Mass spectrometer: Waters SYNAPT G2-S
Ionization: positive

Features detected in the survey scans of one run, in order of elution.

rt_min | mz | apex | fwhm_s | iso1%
3.43 | 142.086 | 8.1e2 | 9 | -
3.43 | 207.064 | 8.1e2 | 7 | -
3.43 | 147.117 | 7.7e2 | 9 | -
3.43 | 124.112 | 7.3e2 | 6 | -
3.43 | 165.127 | 7.1e2 | 7 | -
3.43 | 153.054 | 7.0e2 | 10 | -
3.43 | 286.140 | 6.6e2 | 7 | -
3.43 | 322.131 | 6.2e2 | 6 | -
3.43 | 159.080 | 6.1e2 | 6 | -
3.43 | 287.159 | 6.0e2 | 6 | -
3.43 | 109.065 | 5.7e2 | 8 | -
3.43 | 204.086 | 5.3e2 | 19 | -
3.43 | 259.165 | 5.2e2 | 8 | -
3.43 | 201.124 | 5.1e2 | 7 | -
3.43 | 107.061 | 5.1e2 | 10 | -
3.43 | 298.091 | 4.8e2 | 5 | -
3.43 | 183.112 | 4.7e2 | 7 | -
3.43 | 140.037 | 4.7e2 | 9 | -
3.43 | 149.071 | 4.6e2 | 6 | -
3.43 | 161.096 | 4.5e2 | 8 | -
3.43 | 161.132 | 4.5e2 | 9 | -
3.43 | 189.089 | 4.4e2 | 9 | -
3.43 | 209.092 | 4.3e2 | 7 | -
3.43 | 151.038 | 4.3e2 | 6 | -
3.43 | 225.123 | 4.2e2 | 6 | -
3.43 | 465.099 | 4.0e2 | 6 | -
3.43 | 207.102 | 4.0e2 | 6 | -
3.43 | 193.123 | 3.8e2 | 9 | -
3.43 | 259.094 | 3.8e2 | 9 | -
3.43 | 169.061 | 3.8e2 | 10 | -
3.45 | 378.083 | 2.1e3 | 8 | -
3.45 | 119.089 | 2.0e3 | 23 | -
3.45 | 243.134 | 1.6e3 | 7 | -
3.45 | 146.060 | 1.5e3 | 26 | -
3.45 | 202.052 | 1.4e3 | 6 | -
3.45 | 138.022 | 1.2e3 | 6 | -
3.45 | 199.108 | 1.2e3 | 6 | -
3.45 | 285.100 | 1.2e3 | 7 | -
3.45 | 238.143 | 1.1e3 | 6 | -
3.45 | 121.101 | 1.1e3 | 5 | -
3.45 | 179.106 | 1.0e3 | 6 | -
3.45 | 163.112 | 1.0e3 | 8 | -
3.45 | 147.043 | 9.9e2 | 7 | -
3.45 | 156.065 | 9.6e2 | 7 | -
3.45 | 133.101 | 9.1e2 | 9 | -
3.45 | 265.119 | 8.6e2 | 8 | -
3.45 | 128.071 | 8.0e2 | 12 | -
3.45 | 292.119 | 7.9e2 | 6 | -
3.45 | 168.066 | 7.3e2 | 9 | -
3.45 | 255.132 | 6.9e2 | 11 | -
3.45 | 237.122 | 6.7e2 | 8 | -
3.45 | 257.149 | 6.5e2 | 7 | -
3.45 | 315.064 | 6.5e2 | 6 | -
3.45 | 173.131 | 6.5e2 | 8 | -
3.45 | 261.142 | 6.4e2 | 7 | -
3.45 | 135.081 | 6.4e2 | 11 | -
3.45 | 165.090 | 6.3e2 | 12 | -
3.45 | 194.154 | 6.3e2 | 5 | -
3.45 | 179.070 | 6.3e2 | 10 | -
3.45 | 261.085 | 6.0e2 | 7 | -
3.45 | 301.175 | 5.8e2 | 6 | -
3.45 | 210.043 | 5.7e2 | 6 | -
3.45 | 193.049 | 5.6e2 | 9 | -
3.45 | 211.108 | 5.6e2 | 8 | -
3.45 | 193.086 | 5.6e2 | 6 | -
3.45 | 345.157 | 5.3e2 | 8 | -
3.45 | 225.148 | 5.2e2 | 11 | -
3.45 | 163.075 | 5.1e2 | 11 | -
3.45 | 187.109 | 5.0e2 | 8 | -
3.45 | 205.121 | 4.8e2 | 8 | -
3.45 | 114.055 | 4.7e2 | 11 | -
3.45 | 177.090 | 4.6e2 | 6 | -
3.45 | 264.124 | 4.6e2 | 6 | -
3.45 | 195.064 | 4.5e2 | 6 | -
3.45 | 194.081 | 4.5e2 | 8 | -
3.45 | 150.091 | 4.4e2 | 19 | -
3.45 | 170.096 | 4.3e2 | 7 | -
3.45 | 273.076 | 4.3e2 | 10 | -
3.45 | 113.071 | 4.2e2 | 7 | -
3.45 | 224.092 | 4.1e2 | 6 | -
3.45 | 214.107 | 4.0e2 | 7 | -
3.45 | 129.102 | 4.0e2 | 7 | -
3.45 | 155.070 | 3.7e2 | 11 | -
3.47 | 209.117 | 1.8e3 | 10 | -
3.47 | 132.065 | 1.6e3 | 11 | -
3.47 | 243.112 | 1.5e3 | 5 | -
3.47 | 435.126 | 1.5e3 | 4 | -
3.47 | 187.123 | 1.5e3 | 5 | -
3.47 | 156.032 | 1.2e3 | 5 | -
3.47 | 241.070 | 1.2e3 | 5 | -
3.47 | 154.050 | 1.2e3 | 9 | -
3.47 | 122.060 | 1.0e3 | 7 | -
3.47 | 177.054 | 1.0e3 | 10 | -
3.47 | 617.232 | 1.0e3 | 5 | -
3.47 | 144.065 | 1.0e3 | 23 | -
3.47 | 245.149 | 9.8e2 | 11 | -
3.47 | 178.085 | 8.2e2 | 8 | -
3.47 | 191.106 | 8.2e2 | 8 | -
3.47 | 200.091 | 8.0e2 | 6 | -
3.47 | 501.186 | 7.8e2 | 7 | -
3.47 | 223.059 | 7.8e2 | 6 | -
3.47 | 235.132 | 7.8e2 | 10 | -
3.47 | 131.086 | 7.4e2 | 10 | -
3.47 | 229.118 | 7.2e2 | 9 | -
3.47 | 152.034 | 7.2e2 | 8 | -
3.47 | 184.061 | 7.0e2 | 9 | -
3.47 | 289.070 | 7.0e2 | 6 | -
3.47 | 254.101 | 6.7e2 | 12 | -
3.47 | 208.061 | 6.6e2 | 6 | -
3.47 | 167.070 | 6.5e2 | 10 | -
3.47 | 160.112 | 6.5e2 | 4 | -
3.47 | 287.054 | 6.4e2 | 6 | -
3.47 | 137.096 | 6.1e2 | 8 | -
3.47 | 463.086 | 5.8e2 | 6 | -
3.47 | 290.120 | 5.8e2 | 4 | -
3.47 | 210.076 | 5.8e2 | 6 | -
3.47 | 289.139 | 5.6e2 | 11 | -
3.47 | 145.028 | 5.6e2 | 6 | -
3.47 | 188.091 | 5.5e2 | 12 | -
3.47 | 169.049 | 5.3e2 | 4 | -
3.47 | 347.095 | 5.1e2 | 4 | -
3.47 | 192.065 | 5.1e2 | 7 | -
3.47 | 270.132 | 4.9e2 | 6 | -
3.47 | 225.086 | 4.8e2 | 7 | -
3.47 | 143.118 | 4.5e2 | 8 | -
3.47 | 144.357 | 4.3e2 | 16 | -
3.47 | 144.294 | 4.1e2 | 7 | -
3.47 | 218.082 | 4.1e2 | 9 | -
3.47 | 146.081 | 3.8e2 | 8 | -
3.47 | 145.065 | 3.8e2 | 12 | -
3.48 | 125.107 | 1.7e3 | 4 | -
3.48 | 283.139 | 1.5e3 | 8 | -
3.48 | 121.040 | 1.4e3 | 7 | -
3.48 | 417.100 | 8.2e2 | 5 | -
3.48 | 135.030 | 7.3e2 | 21 | -
3.48 | 417.114 | 7.0e2 | 8 | -
3.48 | 334.113 | 4.7e2 | 6 | -
3.50 | 315.227 | 1.9e3 | 4 | -
3.50 | 316.101 | 8.2e2 | 7 | -
3.50 | 167.118 | 7.0e2 | 16 | -
3.50 | 316.084 | 5.0e2 | 5 | -
3.53 | 343.160 | 7.3e2 | 10 | -
3.53 | 144.384 | 5.9e2 | 22 | -
3.55 | 144.353 | 5.4e2 | 9 | -
3.55 | 610.181 | 4.5e2 | 15 | -
3.55 | 144.426 | 4.5e2 | 16 | -
3.55 | 144.168 | 4.0e2 | 7 | -
3.55 | 514.531 | 3.8e2 | 9 | -
3.55 | 325.051 | 3.7e2 | 7 | -
3.56 | 636.372 | 1.6e3 | 5 | 38
3.56 | 147.092 | 9.4e2 | 4 | -
3.56 | 208.132 | 9.3e2 | 11 | -
3.56 | 803.125 | 7.7e2 | 7 | -
3.56 | 754.091 | 6.3e2 | 7 | -
3.56 | 114.091 | 4.1e2 | 10 | -
3.56 | 144.435 | 3.9e2 | 9 | -
3.58 | 116.107 | 2.0e3 | 5 | -
3.58 | 109.101 | 1.6e3 | 12 | -
3.58 | 377.051 | 1.4e3 | 9 | -
3.58 | 146.118 | 5.7e2 | 7 | -
3.58 | 757.175 | 4.8e2 | 8 | -
3.60 | 180.138 | 2.1e3 | 13 | -
3.60 | 814.098 | 1.3e3 | 7 | 59
3.60 | 155.118 | 1.1e3 | 5 | -
3.60 | 170.081 | 9.4e2 | 11 | -
3.60 | 601.185 | 8.4e2 | 9 | 26
3.60 | 257.115 | 5.7e2 | 10 | -
3.60 | 144.374 | 5.6e2 | 24 | -
3.60 | 284.098 | 5.5e2 | 19 | -
3.60 | 273.143 | 4.8e2 | 12 | -
3.60 | 144.267 | 4.4e2 | 11 | -
3.60 | 144.301 | 3.8e2 | 9 | -
3.62 | 378.046 | 2.0e3 | 9 | -
3.62 | 689.583 | 1.7e3 | 8 | 37
3.62 | 151.112 | 1.1e3 | 11 | -
3.62 | 690.083 | 5.3e2 | 7 | 117
3.62 | 428.187 | 4.5e2 | 12 | -
3.62 | 144.228 | 4.5e2 | 8 | -
3.62 | 189.073 | 4.4e2 | 14 | -
3.62 | 507.141 | 3.7e2 | 10 | -
3.62 | 476.170 | 3.7e2 | 8 | -
3.63 | 773.073 | 1.9e3 | 10 | 17
3.63 | 751.592 | 1.6e3 | 7 | 62
3.63 | 123.117 | 1.1e3 | 12 | -
3.63 | 261.181 | 8.9e2 | 14 | -
3.63 | 158.081 | 8.1e2 | 18 | -
3.63 | 185.128 | 7.9e2 | 4 | -
3.63 | 275.072 | 6.9e2 | 12 | -
3.63 | 207.112 | 6.4e2 | 4 | -
3.63 | 726.199 | 5.5e2 | 8 | -
3.63 | 144.338 | 5.5e2 | 9 | -
3.63 | 156.113 | 5.4e2 | 5 | -
3.63 | 525.100 | 4.8e2 | 8 | -
3.63 | 775.126 | 4.5e2 | 8 | -
3.63 | 221.128 | 4.0e2 | 11 | -
3.63 | 270.170 | 4.0e2 | 12 | -
3.63 | 191.120 | 3.8e2 | 4 | -
3.65 | 151.086 | 1.9e3 | 4 | -
3.65 | 197.128 | 8.6e2 | 11 | -
3.65 | 144.399 | 8.3e2 | 7 | -
3.65 | 144.390 | 7.9e2 | 5 | -
3.65 | 144.363 | 6.5e2 | 4 | -
3.65 | 240.109 | 6.5e2 | 25 | -
3.65 | 144.420 | 5.2e2 | 17 | -
3.65 | 144.409 | 5.0e2 | 26 | -
3.65 | 144.431 | 4.9e2 | 6 | -
3.65 | 650.114 | 3.8e2 | 7 | -
3.67 | 102.055 | 1.2e3 | 35 | -
3.67 | 144.378 | 9.3e2 | 5 | -
3.67 | 144.347 | 6.1e2 | 17 | -
3.67 | 209.129 | 6.0e2 | 6 | -
3.67 | 144.333 | 5.8e2 | 5 | -
3.67 | 523.044 | 4.1e2 | 25 | -
3.68 | 775.074 | 6.0e2 | 11 | -
3.72 | 247.201 | 1.5e3 | 4 | -
3.72 | 151.113 | 5.8e2 | 8 | -
3.75 | 225.160 | 1.9e3 | 4 | -
3.75 | 773.074 | 1.1e3 | 11 | -
3.77 | 183.112 | 6.3e2 | 8 | -
3.77 | 136.076 | 4.3e2 | 10 | -
3.82 | 143.118 | 7.4e2 | 3 | -
3.83 | 171.149 | 1.6e3 | 4 | -
3.83 | 100.076 | 6.2e2 | 4 | -
3.85 | 225.123 | 1.0e3 | 4 | -
3.85 | 138.103 | 6.8e2 | 9 | -
3.85 | 181.097 | 5.3e2 | 6 | -
3.85 | 276.157 | 4.1e2 | 5 | -
3.87 | 209.128 | 9.9e2 | 4 | -
3.87 | 180.101 | 9.4e2 | 6 | -
3.87 | 170.063 | 6.4e2 | 6 | -
3.87 | 458.470 | 5.5e2 | 27 | -
3.87 | 514.529 | 5.1e2 | 10 | -
3.87 | 314.124 | 4.3e2 | 5 | -
3.88 | 432.100 | 4.6e2 | 23 | -
3.90 | 145.134 | 1.3e3 | 4 | -
3.90 | 152.070 | 1.0e3 | 6 | -
3.90 | 128.107 | 8.9e2 | 4 | -
3.90 | 280.163 | 5.7e2 | 5 | -
3.92 | 159.113 | 6.2e2 | 4 | -
3.92 | 398.026 | 4.6e2 | 6 | -
3.94 | 332.133 | 1.6e3 | 22 | 18
3.94 | 284.330 | 9.6e2 | 28 | -
3.95 | 211.107 | 1.5e3 | 4 | -
3.95 | 168.150 | 8.7e2 | 8 | -
3.95 | 157.061 | 8.7e2 | 18 | -
3.95 | 111.055 | 6.7e2 | 13 | -
3.95 | 514.533 | 6.4e2 | 21 | -
3.95 | 220.145 | 4.6e2 | 6 | -
3.97 | 124.087 | 1.2e3 | 14 | -
3.97 | 218.138 | 1.2e3 | 6 | -
3.97 | 287.159 | 9.2e2 | 17 | -
3.97 | 216.032 | 7.5e2 | 20 | -
3.97 | 240.107 | 5.8e2 | 9 | -
3.99 | 124.112 | 6.2e2 | 4 | -
4.00 | 114.091 | 1.6e3 | 6 | -
4.00 | 166.097 | 7.6e2 | 12 | -
4.00 | 159.121 | 4.7e2 | 14 | -
4.04 | 391.207 | 1.7e3 | 5 | -
4.04 | 195.113 | 1.0e3 | 8 | -
4.04 | 398.031 | 4.4e2 | 10 | -
4.07 | 163.969 | 8.8e2 | 22 | -
4.07 | 240.268 | 5.4e2 | 16 | -
4.07 | 110.060 | 5.4e2 | 27 | -
4.07 | 236.023 | 5.2e2 | 15 | -
4.08 | 431.095 | 1.5e3 | 21 | 24
4.08 | 255.064 | 1.2e3 | 15 | -
4.08 | 116.047 | 8.4e2 | 8 | -
4.08 | 160.037 | 7.7e2 | 14 | -
4.08 | 262.037 | 5.8e2 | 25 | -
4.08 | 411.162 | 5.6e2 | 12 | -
4.08 | 461.106 | 4.7e2 | 15 | -
4.08 | 183.113 | 4.1e2 | 10 | -
4.08 | 182.080 | 3.9e2 | 10 | -
4.10 | 260.148 | 1.0e3 | 7 | -
4.10 | 413.997 | 8.6e2 | 19 | -
4.10 | 136.039 | 7.1e2 | 12 | -
4.10 | 132.066 | 5.7e2 | 12 | -
4.10 | 139.123 | 5.3e2 | 11 | -
4.10 | 248.026 | 4.8e2 | 10 | -
4.10 | 170.093 | 4.6e2 | 16 | -
4.12 | 239.138 | 1.6e3 | 7 | -
4.12 | 361.364 | 1.2e3 | 29 | 12
4.12 | 334.337 | 6.8e2 | 31 | -
4.12 | 305.185 | 6.2e2 | 6 | -
4.12 | 120.045 | 6.1e2 | 12 | -
4.12 | 186.087 | 5.6e2 | 14 | -
4.14 | 133.076 | 1.2e3 | 13 | -
4.14 | 228.170 | 1.0e3 | 5 | -
4.14 | 206.117 | 4.9e2 | 8 | -
4.14 | 269.148 | 4.6e2 | 10 | -
4.14 | 187.123 | 4.2e2 | 9 | -
4.14 | 124.024 | 3.8e2 | 17 | -
4.15 | 211.143 | 4.7e2 | 5 | -
4.15 | 227.139 | 3.8e2 | 10 | -
4.17 | 145.050 | 6.5e2 | 13 | -
4.17 | 184.096 | 5.0e2 | 5 | -
4.17 | 227.127 | 4.8e2 | 14 | -
4.17 | 242.099 | 4.7e2 | 13 | -
4.17 | 307.201 | 3.9e2 | 8 | -
4.17 | 157.097 | 3.8e2 | 9 | -
4.19 | 220.117 | 1.9e3 | 5 | 18
4.19 | 135.056 | 1.6e3 | 6 | -
4.19 | 241.154 | 1.5e3 | 9 | 21
4.19 | 262.164 | 1.4e3 | 10 | -
4.19 | 319.200 | 1.0e3 | 4 | 32
4.19 | 202.107 | 8.1e2 | 5 | -
4.19 | 288.983 | 7.1e2 | 19 | -
4.19 | 130.050 | 5.9e2 | 8 | -
4.19 | 313.018 | 5.5e2 | 13 | -
4.19 | 188.128 | 5.0e2 | 10 | -
4.19 | 142.086 | 4.9e2 | 9 | -
4.19 | 245.149 | 4.8e2 | 12 | -
4.19 | 100.076 | 4.7e2 | 4 | -
4.19 | 398.028 | 4.3e2 | 4 | -
4.20 | 305.302 | 1.2e3 | 31 | -
4.20 | 104.053 | 6.3e2 | 4 | -
4.20 | 384.272 | 5.1e2 | 6 | -
4.20 | 130.086 | 5.0e2 | 13 | -
4.20 | 211.069 | 3.9e2 | 5 | -
4.20 | 154.049 | 3.8e2 | 15 | -
4.22 | 427.135 | 1.9e3 | 5 | -
4.22 | 145.107 | 1.4e3 | 5 | -
4.22 | 330.058 | 1.2e3 | 6 | 17
4.22 | 114.091 | 9.2e2 | 4 | -
4.22 | 225.123 | 7.6e2 | 6 | -
4.24 | 176.011 | 1.8e3 | 4 | -
4.24 | 132.021 | 1.2e3 | 5 | -
4.24 | 427.969 | 4.4e2 | 5 | -
4.26 | 366.900 | 1.6e3 | 4 | -
4.26 | 462.880 | 9.2e2 | 4 | -
4.26 | 212.068 | 7.1e2 | 7 | -
4.26 | 216.977 | 6.2e2 | 4 | -
4.26 | 465.091 | 4.8e2 | 7 | -
4.27 | 392.905 | 1.9e3 | 7 | -
4.27 | 421.922 | 1.8e3 | 6 | -
4.27 | 758.806 | 1.6e3 | 6 | -
4.27 | 780.842 | 1.4e3 | 4 | -
4.27 | 560.857 | 1.3e3 | 4 | -
4.27 | 323.946 | 1.3e3 | 4 | -
4.27 | 658.833 | 1.1e3 | 3 | -
4.27 | 179.982 | 9.1e2 | 6 | -
4.27 | 782.844 | 7.8e2 | 6 | -
4.27 | 178.873 | 7.2e2 | 5 | -
4.27 | 562.853 | 5.7e2 | 4 | -
4.27 | 660.828 | 5.4e2 | 5 | -
4.27 | 519.898 | 5.0e2 | 5 | -
4.27 | 300.912 | 4.5e2 | 7 | -
4.27 | 413.158 | 4.4e2 | 5 | -
4.27 | 218.943 | 4.1e2 | 6 | -
4.27 | 684.867 | 3.9e2 | 4 | -
4.29 | 617.875 | 2.0e3 | 7 | -
4.29 | 791.790 | 1.7e3 | 10 | 14
4.29 | 619.874 | 1.3e3 | 5 | -
4.29 | 512.873 | 9.2e2 | 8 | -
4.29 | 294.929 | 6.7e2 | 8 | -
4.29 | 588.859 | 6.3e2 | 10 | -
4.29 | 372.827 | 6.0e2 | 11 | -
4.29 | 571.887 | 4.9e2 | 6 | -
4.29 | 813.833 | 4.4e2 | 7 | -
4.29 | 784.812 | 4.3e2 | 6 | -
4.29 | 612.845 | 4.3e2 | 5 | -
4.29 | 209.127 | 4.0e2 | 11 | -
4.29 | 499.857 | 3.8e2 | 5 | -
4.31 | 764.734 | 1.1e3 | 10 | -
4.31 | 597.835 | 9.2e2 | 10 | -
4.31 | 666.755 | 8.9e2 | 9 | -
4.31 | 496.865 | 8.2e2 | 8 | -
4.31 | 610.848 | 7.2e2 | 16 | -
4.31 | 766.733 | 6.3e2 | 11 | -
4.31 | 568.781 | 6.2e2 | 9 | -
4.31 | 719.849 | 5.7e2 | 6 | -
4.31 | 683.879 | 5.3e2 | 15 | -
4.31 | 668.757 | 4.9e2 | 15 | -
4.31 | 815.824 | 4.4e2 | 7 | -
4.31 | 686.835 | 4.3e2 | 13 | -
4.31 | 470.803 | 4.2e2 | 14 | -
4.31 | 669.870 | 4.2e2 | 8 | -
4.31 | 414.897 | 4.1e2 | 12 | -
4.31 | 697.813 | 4.0e2 | 6 | -
4.31 | 486.836 | 3.8e2 | 14 | -
4.31 | 754.880 | 3.8e2 | 14 | -
4.34 | 316.919 | 4.8e2 | 8 | -
4.34 | 686.844 | 4.5e2 | 7 | -
4.34 | 372.831 | 4.0e2 | 8 | -
4.35 | 144.048 | 1.9e3 | 6 | -
4.35 | 666.763 | 7.5e2 | 9 | -
4.35 | 656.903 | 4.1e2 | 8 | -
4.37 | 642.816 | 5.0e2 | 9 | -
4.37 | 293.029 | 3.9e2 | 10 | -
4.44 | 433.870 | 1.8e3 | 12 | -
4.44 | 238.913 | 1.8e3 | 12 | -
4.46 | 729.797 | 7.2e2 | 6 | -
4.49 | 694.817 | 1.9e3 | 6 | -
4.49 | 596.841 | 6.5e2 | 4 | -
4.49 | 695.878 | 5.7e2 | 4 | -
4.49 | 401.882 | 4.6e2 | 3 | -
4.51 | 462.879 | 2.0e3 | 4 | -
4.51 | 660.833 | 1.3e3 | 4 | -
4.51 | 392.905 | 1.3e3 | 6 | -
4.51 | 562.855 | 1.2e3 | 4 | -
